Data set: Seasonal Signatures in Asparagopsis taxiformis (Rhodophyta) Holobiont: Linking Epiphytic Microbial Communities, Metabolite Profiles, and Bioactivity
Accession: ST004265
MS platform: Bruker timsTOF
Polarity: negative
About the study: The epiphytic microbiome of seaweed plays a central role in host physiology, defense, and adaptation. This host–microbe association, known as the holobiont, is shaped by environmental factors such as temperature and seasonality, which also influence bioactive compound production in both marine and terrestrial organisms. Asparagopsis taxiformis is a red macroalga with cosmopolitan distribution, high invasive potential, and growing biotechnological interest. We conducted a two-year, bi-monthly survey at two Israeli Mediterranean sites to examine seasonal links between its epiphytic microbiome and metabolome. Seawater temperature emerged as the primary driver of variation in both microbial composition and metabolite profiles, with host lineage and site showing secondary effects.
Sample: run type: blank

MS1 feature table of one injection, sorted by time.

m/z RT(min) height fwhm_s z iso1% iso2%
344.8786 0.34 1.2e3 14 - - -
204.9709 0.38 1.4e3 10 - - -
440.8609 0.38 1.2e3 16 - - -
346.8475 0.43 1.4e3 11 - - -
452.8125 0.48 1.4e3 28 - - -
606.7810 0.52 1.6e3 9 - - -
270.9432 0.52 1.5e3 52 - - -
244.9066 0.55 1.6e3 13 - - -
456.8352 0.55 1.6e3 5 - - -
204.9707 0.56 1.5e3 8 - - -
264.9088 0.63 1.3e3 16 - - -
174.9927 0.70 1.6e3 9 - - -
388.8355 0.77 1.5e3 6 - - -
346.8475 0.79 1.4e3 39 - - -
341.8702 0.79 1.4e3 15 - - -
494.8006 0.82 1.2e3 11 - - -
255.2334 0.84 1.3e3 11 - - -
204.9712 0.86 1.3e3 8 - - -
308.8843 0.89 1.5e3 33 - - -
311.8932 0.92 1.1e3 8 - - -
142.9966 0.94 1.5e3 16 - - -
310.8791 0.96 1.2e3 13 - - -
346.8475 0.98 1.4e3 39 - - -
440.8609 1.04 1.3e3 8 - - -
198.9542 1.30 1.5e3 15 - - -
364.8741 1.40 1.5e3 16 - - -
174.9926 1.40 1.3e3 9 - - -
255.2337 1.46 1.2e3 11 - - -
346.8475 1.51 1.4e3 22 - - -
341.8696 1.54 1.4e3 26 - - -
174.9926 1.58 1.6e3 21 - - -
270.9433 1.68 1.3e3 5 - - -
494.8000 1.73 1.2e3 6 - - -
140.9783 1.78 1.3e3 6 - - -
162.9604 1.83 1.6e3 76 - - -
364.8749 1.90 1.6e3 25 - - -
361.8673 1.90 1.4e3 46 - - -
116.9508 1.92 1.6e3 82 - - -
310.8782 1.95 1.2e3 11 - - -
142.9964 1.97 1.5e3 66 - - -
388.8364 2.00 1.6e3 91 - - -
204.9714 2.00 1.4e3 29 - - -
198.9544 2.02 1.2e3 7 - - -
346.8467 2.04 1.4e3 17 - - -
244.9061 2.04 1.3e3 32 - - -
270.9432 2.07 1.5e3 17 - - -
255.2335 2.07 1.3e3 24 - - -
341.8699 2.12 1.3e3 10 - - -
344.8791 2.14 1.4e3 7 - - -
244.9064 2.23 1.2e3 9 - - -
346.8473 2.24 1.2e3 5 - - -
361.8672 2.26 1.5e3 13 - - -
452.8138 2.28 1.2e3 8 - - -
262.9080 2.33 1.5e3 46 - - -
204.9711 2.33 1.4e3 11 - - -
370.8912 2.38 1.2e3 7 - - -
142.9964 2.42 1.4e3 17 - - -
344.8783 2.43 1.2e3 12 - - -
364.8741 2.48 1.3e3 28 - - -
346.8474 2.52 1.4e3 12 - - -
440.8614 2.52 1.4e3 14 - - -
174.9930 2.52 1.4e3 12 - - -
140.9783 2.55 1.3e3 8 - - -
270.9432 2.57 1.3e3 15 - - -
341.8699 2.74 1.6e3 41 - - -
346.8473 2.74 1.5e3 9 - - -
255.2338 2.78 1.4e3 14 - - -
174.9928 2.84 1.4e3 50 - - -
364.8749 2.90 1.4e3 19 - - -
344.8788 2.91 1.2e3 10 - - -
176.9363 2.93 1.5e3 29 - - -
270.9432 2.98 1.5e3 20 - - -
204.9711 3.02 1.4e3 43 - - -
322.8639 3.08 1.1e3 9 - - -
494.7996 3.10 1.4e3 14 - - -
311.8922 3.12 1.4e3 6 - - -
370.8900 3.12 1.3e3 15 - - -
440.8615 3.22 1.2e3 19 - - -
198.9543 3.29 1.3e3 9 - - -
344.8788 3.34 1.6e3 14 - - -
142.9964 3.36 1.4e3 22 - - -
255.2333 3.36 1.0e3 14 - - -
310.8785 3.39 1.2e3 30 - - -
452.8130 3.44 1.2e3 13 - - -
494.7996 3.46 1.3e3 12 - - -
176.9363 3.48 1.4e3 17 - - -
450.8194 3.49 1.2e3 9 - - -
198.9543 3.60 1.1e3 7 - - -
255.9019 3.68 1.4e3 7 - - -
174.9930 3.70 1.2e3 12 - - -
142.9964 3.72 1.6e3 17 - - -
467.8304 3.79 1.2e3 7 - - -
391.8436 3.80 1.0e3 13 - - -
372.8621 3.87 1.5e3 9 - - -
494.8005 3.87 1.3e3 27 - - -
410.8260 4.01 1.2e3 21 - - -
447.8337 4.09 1.3e3 13 - - -
422.8374 4.18 1.3e3 4 - - -
367.8831 4.20 1.1e3 13 - - -
436.8413 4.21 1.1e3 10 - - -
450.8204 4.25 1.6e3 86 - - -
346.8484 4.25 1.3e3 9 - - -
304.9189 4.27 1.3e3 11 - - -
300.8977 4.27 1.1e3 7 - - -
475.8184 4.28 1.2e3 17 - - -
182.9890 4.32 1.3e3 5 - - -
452.8121 4.37 1.3e3 13 - - -
344.8538 4.51 1.3e3 19 - - -
370.8898 4.52 1.3e3 26 - - -
300.8976 4.54 1.3e3 11 - - -
520.8139 4.56 1.5e3 33 - - -
381.8690 4.61 1.3e3 6 - - -
503.8251 4.63 1.1e3 19 - - -
238.9135 4.66 1.4e3 9 - - -
408.8568 4.68 1.3e3 6 - - -
264.9085 4.75 1.2e3 9 - - -
264.9261 4.78 1.5e3 38 - - -
436.8400 4.78 1.3e3 7 - - -
556.8068 4.83 1.5e3 9 - - -
410.8258 4.90 1.5e3 65 - - -
467.8316 4.92 1.6e3 71 - - -
546.8259 4.92 1.3e3 30 - - -
401.8707 4.92 1.1e3 6 - - -
143.1078 4.93 1.6e3 6 - - -
540.8106 4.97 1.2e3 24 - - -
523.8220 5.00 1.2e3 10 - - -
238.9136 5.02 1.4e3 7 - - -
144.9654 5.12 1.5e3 59 - - -
375.8710 5.14 1.2e3 8 - - -
184.9684 5.16 1.2e3 16 - - -
401.8710 5.19 1.0e3 10 - - -
343.0639 5.23 1.5e3 22 - - -
472.9891 5.26 1.5e3 14 - - -
578.9537 5.30 1.5e3 15 - - -
341.0454 5.39 1.4e3 13 - - -
576.8049 5.66 1.3e3 5 - - -
450.8213 5.67 1.5e3 9 - - -
381.8702 5.71 1.6e3 9 - - -
161.1007 5.74 1.3e3 23 - - -
528.8039 5.74 1.2e3 23 - - -
414.8504 5.79 1.6e3 33 - - -
410.8262 5.83 1.5e3 51 - - -
531.8095 5.83 1.4e3 17 - - -
478.8273 5.86 1.6e3 13 - - -
467.8336 5.95 1.5e3 37 - - -
246.9307 5.98 1.4e3 40 - - -
609.7900 6.00 1.6e3 71 - - -
584.7918 6.05 1.5e3 26 - - -
436.8408 6.05 1.3e3 36 - - -
662.7701 6.07 1.5e3 13 - - -
531.8096 6.12 1.3e3 11 - - -
295.9078 6.17 1.3e3 12 - - -
662.7682 6.19 1.5e3 27 - - -
482.8718 6.19 1.5e3 38 - - -
579.8130 6.19 1.2e3 14 - - -
368.8848 6.21 1.3e3 27 - - -
640.7812 6.21 1.3e3 8 - - -
142.9967 6.22 1.5e3 7 - - -
474.8487 6.33 1.2e3 12 - - -
640.7814 6.36 1.3e3 18 - - -
114.9343 6.36 1.3e3 5 - - -
246.9307 6.42 1.3e3 9 - - -
116.9601 6.43 1.3e3 8 - - -
209.1550 6.51 1.5e3 7 - - -
405.8482 6.54 1.5e3 12 - - -
294.1804 6.56 1.2e3 4 - - -
579.8125 6.63 1.4e3 25 - - -
580.8151 6.65 1.3e3 11 - - -
373.8856 6.72 1.4e3 27 - - -
244.8759 6.74 1.2e3 14 - - -
331.1935 6.76 1.4e3 9 - - -
556.8032 6.78 1.4e3 10 - - -
269.2126 6.88 1.5e3 15 - - -
410.8255 6.90 1.2e3 13 - - -
576.8044 6.92 1.3e3 4 - - -
164.9786 7.03 1.3e3 11 - - -
372.8643 7.05 1.4e3 21 - - -
474.8486 7.05 1.3e3 32 - - -
359.2629 7.12 1.2e3 10 - - -
235.1221 7.18 1.1e3 9 - - -
160.9499 7.29 1.2e3 8 - - -
485.1578 7.41 1.4e3 8 - - -
144.9648 7.47 1.4e3 9 - - -
474.8483 7.50 1.1e3 8 - - -
283.2648 7.57 1.4e3 7 - - -
405.1575 7.62 1.3e3 8 - - -
540.8197 7.62 1.3e3 15 - - -
221.1549 7.76 1.4e3 9 - - -
430.2502 7.80 1.1e3 11 - - -
354.8604 7.87 1.2e3 5 - - -
405.1573 7.92 1.2e3 11 - - -
144.9653 8.08 1.4e3 13 - - -
354.8602 8.18 1.4e3 22 - - -
681.6239 8.29 1.6e3 102 - - -
154.9478 8.29 1.4e3 10 - - -
248.8958 8.31 1.4e3 52 - - -
718.6040 8.37 1.4e3 7 - - -
345.2838 8.40 1.5e3 19 - - -
114.9343 8.54 1.2e3 10 - - -
144.9649 8.58 1.5e3 31 - - -
